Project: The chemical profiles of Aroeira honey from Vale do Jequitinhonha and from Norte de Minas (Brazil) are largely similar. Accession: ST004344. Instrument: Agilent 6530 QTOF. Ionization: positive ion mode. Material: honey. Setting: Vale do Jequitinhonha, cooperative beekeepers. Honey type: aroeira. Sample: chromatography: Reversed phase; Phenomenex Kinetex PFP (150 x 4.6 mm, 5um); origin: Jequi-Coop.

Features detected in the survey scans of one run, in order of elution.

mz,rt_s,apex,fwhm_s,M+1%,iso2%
327.143,667,9.6e2,4,-,-
158.060,668,9.5e2,5,-,-
247.086,668,2.2e3,4,-,-
120.047,668,1.2e3,4,-,-
217.052,668,1.1e3,4,-,-
386.149,668,1.1e3,8,-,-
231.110,668,1.1e3,4,-,-
278.136,668,9.7e2,5,-,-
243.942,668,9.3e2,14,-,-
444.243,669,2.3e3,5,30,-
254.082,669,2.1e3,4,-,-
151.112,669,1.5e3,9,-,-
148.039,669,1.5e3,5,-,-
217.048,669,1.1e3,7,-,-
334.155,669,1.0e3,5,-,-
136.077,669,9.7e2,12,-,-
657.366,669,2.6e3,4,43,-
340.178,669,2.5e3,6,-,-
294.131,669,1.7e3,7,-,-
287.149,669,1.5e3,15,-,-
361.146,669,1.0e3,5,-,-
149.115,669,9.9e2,4,-,-
133.098,669,9.8e2,4,-,-
683.326,670,2.9e3,4,54,-
362.217,670,2.1e3,4,-,-
348.161,670,1.4e3,5,-,-
265.024,670,1.1e3,16,-,-
160.077,670,1.1e3,5,-,-
123.116,670,2.0e3,11,-,-
369.064,670,1.2e3,6,-,-
265.021,670,1.2e3,6,-,-
517.224,670,1.1e3,5,-,-
165.092,671,2.1e3,7,-,-
305.064,671,1.7e3,5,-,-
459.165,671,1.3e3,5,-,-
350.099,671,1.2e3,6,-,-
371.126,671,1.2e3,6,-,-
251.090,671,2.3e3,6,-,-
483.177,671,1.8e3,7,-,-
127.039,671,1.2e3,11,-,-
126.966,671,9.7e2,3,-,-
387.162,672,3.5e3,5,27,-
150.111,672,1.8e3,4,-,-
182.190,672,1.6e3,6,-,-
347.168,672,1.5e3,5,-,-
153.091,672,1.5e3,5,-,-
445.177,672,1.2e3,6,-,-
135.080,672,1.0e3,9,-,-
248.090,672,9.6e2,4,-,-
153.135,672,9.2e2,11,-,-
160.990,672,3.0e3,5,-,-
269.135,673,1.1e3,9,-,-
307.112,673,1.0e3,4,-,-
144.082,673,9.2e2,3,-,-
350.102,673,1.6e3,22,-,-
317.121,673,1.2e3,14,-,-
348.128,673,1.1e3,6,-,-
134.097,673,1.0e3,13,-,-
152.903,673,9.9e2,13,-,-
151.076,673,9.3e2,14,-,-
299.140,674,2.4e3,4,-,-
243.121,674,1.2e3,6,-,-
313.171,674,9.6e2,4,-,-
135.044,674,1.8e3,8,-,-
128.951,674,1.4e3,15,-,-
216.980,674,1.1e3,16,-,-
165.055,674,1.0e3,6,-,-
130.066,674,9.8e2,5,-,-
231.148,675,1.6e3,4,-,-
274.175,675,1.4e3,5,-,-
100.932,675,1.1e3,14,-,-
143.059,675,9.6e2,9,-,-
144.175,675,1.9e3,24,-,-
361.101,675,9.4e2,4,-,-
118.065,676,2.3e3,4,-,-
253.106,676,1.5e3,8,-,-
365.109,676,1.3e3,11,-,-
349.183,676,1.1e3,9,-,-
144.045,676,2.6e3,5,-,-
150.126,677,1.9e3,28,-,-
239.125,677,1.7e3,6,-,-
223.097,677,1.1e3,5,-,-
301.186,677,2.5e3,4,-,-
245.082,677,1.9e3,7,-,-
279.158,677,1.5e3,5,-,-
211.064,677,1.3e3,6,-,-
109.101,678,3.6e3,8,-,-
261.130,678,1.8e3,10,-,-
245.076,678,1.2e3,5,-,-
116.932,678,1.1e3,11,-,-
195.100,678,1.0e3,3,-,-
261.046,678,9.5e2,8,-,-
254.080,679,1.6e3,5,-,-
299.112,679,1.5e3,6,-,-
255.085,679,1.1e3,5,-,-
120.953,679,1.1e3,14,-,-
215.130,679,1.0e3,5,-,-
401.200,679,1.6e3,3,-,-
348.082,679,1.1e3,6,-,-
271.150,680,1.4e3,5,-,-
